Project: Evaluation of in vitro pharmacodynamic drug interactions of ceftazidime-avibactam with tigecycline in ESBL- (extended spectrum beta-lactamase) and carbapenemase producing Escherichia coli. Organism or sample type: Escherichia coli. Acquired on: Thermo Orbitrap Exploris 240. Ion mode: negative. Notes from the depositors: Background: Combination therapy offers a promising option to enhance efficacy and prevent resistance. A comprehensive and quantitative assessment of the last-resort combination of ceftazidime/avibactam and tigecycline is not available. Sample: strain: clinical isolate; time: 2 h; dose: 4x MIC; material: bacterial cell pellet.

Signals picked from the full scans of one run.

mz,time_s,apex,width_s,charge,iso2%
191.0199,691,3.3e5,11,1,-
353.0374,691,2.8e5,5,-,-
342.0801,691,2.0e5,5,-,-
163.0402,691,1.9e5,2,-,-
246.9713,691,1.8e5,8,-,-
358.0542,691,1.2e5,5,-,-
205.9949,691,8.1e4,9,-,-
228.0365,691,7.4e4,7,-,-
405.0609,691,7.3e4,6,-,-
228.0492,692,2.2e5,7,-,-
106.0412,692,1.8e5,2,-,-
102.0383,692,1.4e5,7,-,-
218.0671,692,1.2e5,6,-,-
121.0297,692,1.2e5,61,-,-
359.0454,692,1.1e5,4,-,-
375.0194,692,1.0e5,6,-,-
98.0248,693,4.2e5,11,-,-
245.1144,693,3.0e5,8,1,-
73.0296,694,4.7e5,14,-,-
305.0789,694,3.9e5,5,-,-
163.0402,694,3.3e5,4,1,-
181.0508,694,1.4e5,5,-,-
218.9424,694,1.1e5,9,-,-
310.0957,694,1.1e5,4,-,-
91.0554,694,1.0e5,5,-,-
231.0236,694,9.8e4,4,-,-
321.0529,694,9.1e4,5,-,-
133.9919,694,8.3e4,24,-,-
136.8918,694,5.6e5,4,-,-
180.9909,694,3.1e5,6,-,-
327.0609,694,9.6e4,5,-,-
103.0038,695,7.5e4,17,-,-
356.1721,695,7.2e4,15,-,-
61.0181,695,2.1e6,6,-,-
73.0296,695,4.6e5,5,-,-
235.9691,695,2.7e5,6,-,-
119.0172,695,2.5e5,21,1,-
145.9827,695,1.1e5,6,-,-
138.0480,695,1.0e5,7,-,-
176.8435,695,8.0e4,49,-,-
136.0479,695,7.6e4,5,-,-
127.9721,695,7.4e4,6,-,-
132.0304,696,5.9e5,6,1,-
135.0405,696,3.2e5,8,-,-
91.0505,696,3.1e5,9,-,-
295.0766,697,5.8e5,7,-,-
311.0507,697,1.4e5,6,-,-
304.9792,697,9.5e4,12,1,-
218.0469,697,9.4e4,9,-,-
237.9531,697,8.7e4,23,1,-
317.0586,697,7.6e4,6,-,-
161.9138,697,7.2e4,13,-,-
134.8948,697,2.0e6,10,-,-
136.8918,697,6.4e5,11,-,-
165.0195,697,3.9e5,35,-,-
251.9847,697,1.4e5,13,-,-
274.1047,698,9.6e4,4,-,-
221.0214,699,4.6e5,10,-,-
195.9060,699,3.0e5,18,1,-
240.0288,699,8.3e4,10,-,-
170.0461,699,7.8e4,5,-,-
135.8950,699,2.0e5,16,-,-
132.9004,699,9.9e4,14,-,-
178.8432,699,8.9e4,38,-,-
192.9116,700,1.0e5,18,-,-
61.0181,701,2.1e6,6,-,-
83.0252,702,3.4e5,13,-,-
73.0296,702,4.3e5,11,-,-
194.9061,703,1.8e6,11,1,3
231.0988,704,1.9e6,6,1,1
155.0019,704,5.0e5,24,-,-
61.0182,704,2.0e6,2,-,-
257.0781,704,1.9e6,6,1,1
61.0183,705,2.0e6,3,-,-
116.9287,705,5.7e5,16,-,-
141.0195,705,7.5e4,3,-,-
218.0672,705,7.5e4,7,-,-
345.0110,705,7.3e4,7,-,-
61.0182,706,1.9e6,2,-,-
83.0252,706,3.3e5,6,-,-
117.0195,707,3.0e5,8,-,-
61.0182,708,2.0e6,4,-,-
188.0567,709,1.0e5,8,1,-
196.9945,710,7.5e4,16,-,-
119.9472,711,8.6e4,19,-,-
117.0195,711,2.0e6,3,-,-
160.0618,712,1.3e5,6,-,-
174.0410,713,1.7e6,5,1,1
73.0296,713,1.4e6,3,-,-
146.9662,714,1.7e6,19,-,-
145.0508,714,1.1e5,8,-,-
111.0201,714,7.6e4,408,-,-
61.0182,717,2.1e6,9,-,-
99.0089,717,7.8e5,4,-,-
117.0166,718,6.2e5,6,-,-
117.0374,718,2.8e5,3,1,-
117.0020,719,3.7e5,5,-,-
300.9921,719,1.3e5,6,-,-
61.0182,719,2.1e6,3,-,-
201.9972,719,8.5e5,7,1,-
